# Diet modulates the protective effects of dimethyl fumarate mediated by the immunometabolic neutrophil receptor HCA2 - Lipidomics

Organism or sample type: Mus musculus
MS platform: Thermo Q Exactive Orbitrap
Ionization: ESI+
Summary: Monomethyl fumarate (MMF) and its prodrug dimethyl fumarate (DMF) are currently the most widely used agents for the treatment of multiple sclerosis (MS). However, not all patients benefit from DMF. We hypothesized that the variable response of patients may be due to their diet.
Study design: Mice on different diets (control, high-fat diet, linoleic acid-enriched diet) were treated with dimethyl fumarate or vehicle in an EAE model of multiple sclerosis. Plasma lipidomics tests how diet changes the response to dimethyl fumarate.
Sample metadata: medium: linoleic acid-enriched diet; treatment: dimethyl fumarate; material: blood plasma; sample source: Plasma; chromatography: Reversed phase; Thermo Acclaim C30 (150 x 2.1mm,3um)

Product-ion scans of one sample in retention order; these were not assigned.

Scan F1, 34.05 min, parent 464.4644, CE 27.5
ProductMz = 91.9526 133.8624 151.9892 232.1236 277.1724 284.7421 443.7390 464.4668
I = 10 4 4 4 5 4 4 100

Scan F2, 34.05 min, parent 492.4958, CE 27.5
ProductMz = 52.8952 91.9513 310.0259 425.8536 436.1664 492.4982
I = 4 12 5 5 5 100

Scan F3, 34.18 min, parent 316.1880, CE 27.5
ProductMz = 67.9952 91.9491 91.9542 92.0717 109.8935 140.9803 256.2636 259.1207 260.1268 296.1540 316.1893
I = 3 3 4 3 3 3 6 3 5 3 100

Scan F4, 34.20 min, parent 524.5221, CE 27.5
ProductMz = 91.9495 464.4661
I = 4 100

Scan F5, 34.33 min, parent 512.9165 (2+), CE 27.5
ProductMz = 73.4595 91.9484 91.9537 99.6998 109.4041 139.6649 188.8812 235.9072 240.9687 271.7446 294.5760 717.3176 949.5472
I = 40 63 100 46 39 42 46 40 57 43 47 50 54

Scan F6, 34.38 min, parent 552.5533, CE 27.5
ProductMz = 91.9487 91.9538 492.4973
I = 2 2 100

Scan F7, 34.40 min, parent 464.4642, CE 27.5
ProductMz = 82.8813 91.9520 140.0486 223.0342 255.9375 347.2916 464.4657
I = 3 8 4 4 4 4 100

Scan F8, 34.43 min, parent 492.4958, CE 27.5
ProductMz = 89.8974 91.9524 176.9404 182.1938 194.0555 202.9687 224.0256 279.8575 350.8135 429.4474 457.0501 492.4975
I = 4 11 5 5 5 4 5 5 6 5 5 100

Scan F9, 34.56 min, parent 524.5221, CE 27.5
ProductMz = 91.9508 405.8373 464.4661
I = 3 3 100

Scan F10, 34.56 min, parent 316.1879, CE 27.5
ProductMz = 54.0707 91.9497 107.9833 118.0419 256.2644 258.1933 260.1291 316.1893
I = 3 5 3 3 4 3 4 100

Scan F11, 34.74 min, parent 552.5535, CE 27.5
ProductMz = 54.7217 91.9496 492.4973 492.6046
I = 5 3 100 2

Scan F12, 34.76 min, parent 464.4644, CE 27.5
ProductMz = 51.1600 51.6048 51.6069 54.2626 60.2783 61.7323 64.2166 66.7508 67.3087 68.3768 70.6908 91.9522 161.7345 172.5451 173.7032 187.8844 224.3513 251.6756 464.4667
I = 3 3 5 3 3 3 3 3 3 3 3 11 4 3 4 4 4 4 100

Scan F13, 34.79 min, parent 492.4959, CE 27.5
ProductMz = 85.9557 91.9519 133.0781 150.0739 199.8187 343.7564 492.4974
I = 4 10 4 4 4 5 100

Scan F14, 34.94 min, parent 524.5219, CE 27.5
ProductMz = 464.4658
I = 100

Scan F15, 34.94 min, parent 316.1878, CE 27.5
ProductMz = 91.8633 91.9535 144.9078 256.2644 260.1262 316.1892
I = 3 4 4 6 8 100

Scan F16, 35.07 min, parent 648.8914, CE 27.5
ProductMz = 59.0448 67.0952 91.9498 91.9553 168.0123 448.0092 455.4847 464.9872 561.0875 612.1891 625.7439
I = 25 28 100 38 32 36 33 47 37 37 34

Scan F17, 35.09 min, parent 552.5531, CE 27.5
ProductMz = 91.9512 492.4977
I = 5 100

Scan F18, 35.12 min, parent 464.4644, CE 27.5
ProductMz = 91.9518 157.1729 195.9850 464.4658
I = 7 4 3 100

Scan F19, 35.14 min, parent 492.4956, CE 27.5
ProductMz = 91.9523 108.0398 170.9902 205.8275 492.4971
I = 13 4 5 5 100

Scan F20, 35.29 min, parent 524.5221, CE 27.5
ProductMz = 91.9531 405.8359 464.4660
I = 4 2 100

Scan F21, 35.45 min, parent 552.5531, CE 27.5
ProductMz = 91.9483 91.9543 492.4976 552.5510
I = 3 3 100 2

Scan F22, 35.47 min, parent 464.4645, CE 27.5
ProductMz = 91.9519 94.9424 279.8977 293.7281 388.2538 446.8659 464.4655
I = 8 4 5 4 5 4 100

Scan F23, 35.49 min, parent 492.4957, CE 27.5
ProductMz = 67.0191 91.9501 91.9550 166.9059 199.1325 309.3060 447.1905 492.4979
I = 5 12 5 6 5 5 5 100

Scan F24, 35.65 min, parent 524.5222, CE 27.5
ProductMz = 91.9524 464.4659
I = 4 100

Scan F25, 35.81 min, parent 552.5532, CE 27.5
ProductMz = 91.9493 91.9539 492.4974
I = 2 2 100

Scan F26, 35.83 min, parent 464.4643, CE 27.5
ProductMz = 80.0235 91.9492 91.9541 149.9333 175.8667 322.7309 334.9599 464.4658
I = 3 8 5 5 4 4 5 100

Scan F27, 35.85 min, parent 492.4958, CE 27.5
ProductMz = 91.9524 159.9303 274.9480 450.1014 479.5735 492.4980
I = 13 4 4 5 5 100

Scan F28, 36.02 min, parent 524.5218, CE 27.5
ProductMz = 91.9493 464.4661
I = 3 100

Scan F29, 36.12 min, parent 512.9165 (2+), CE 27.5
ProductMz = 90.6911 91.9489 91.9542 165.4060 279.3808 324.2367 376.1180
I = 47 100 82 51 59 56 56

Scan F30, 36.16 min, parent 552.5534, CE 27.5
ProductMz = 91.9500 492.4976
I = 3 100

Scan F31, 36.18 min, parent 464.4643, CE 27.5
ProductMz = 53.0039 61.9438 87.8722 91.9491 91.9539 464.4660
I = 3 3 3 5 5 100

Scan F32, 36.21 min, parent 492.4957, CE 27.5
ProductMz = 91.9491 91.9538 390.6672 492.4976
I = 6 6 4 100

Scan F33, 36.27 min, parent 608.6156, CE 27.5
ProductMz = 60.9506 91.9488 91.9546 116.1253 143.9774 548.5605
I = 5 8 6 3 3 100

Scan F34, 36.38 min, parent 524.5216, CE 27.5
ProductMz = 91.9517 464.4658
I = 3 100

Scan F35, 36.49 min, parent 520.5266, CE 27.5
ProductMz = 65.9857 75.0269 91.9517 251.2869 315.1640 366.7279 416.2726 520.5269
I = 9 10 29 11 13 10 11 100

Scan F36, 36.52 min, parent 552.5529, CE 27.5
ProductMz = 492.4974 552.5463
I = 100 3

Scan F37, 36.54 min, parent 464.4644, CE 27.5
ProductMz = 57.0418 91.9514 336.8026 464.4659
I = 2 7 4 100

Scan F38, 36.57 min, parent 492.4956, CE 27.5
ProductMz = 75.9450 91.9492 91.9544 105.9918 180.9008 448.0469 492.4977
I = 4 9 5 4 4 6 100

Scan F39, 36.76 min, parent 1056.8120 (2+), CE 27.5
ProductMz = 150.0929 158.9648 172.9795 177.0321 181.3505 199.5056 204.7071 223.4073 226.9522 240.9678 294.9397 362.9258 376.9435 430.9153 444.9336 580.9062 702.6766 731.7453 1049.3209 1353.5660 1374.5853 2091.2913
I = 7 13 8 7 8 7 8 9 100 55 17 49 58 57 66 14 13 12 14 14 15 15

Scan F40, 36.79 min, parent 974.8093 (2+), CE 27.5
ProductMz = 139.8772 161.0536 226.9521 283.0299 346.2365 362.9275 430.9166 798.7604 1278.6536
I = 16 17 83 24 21 100 93 28 35

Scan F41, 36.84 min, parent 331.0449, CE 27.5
ProductMz = 79.9530 91.9508 108.1312 136.8740 229.0031 243.0653 280.7358 287.0549 297.8282
I = 44 100 55 50 60 72 58 99 50
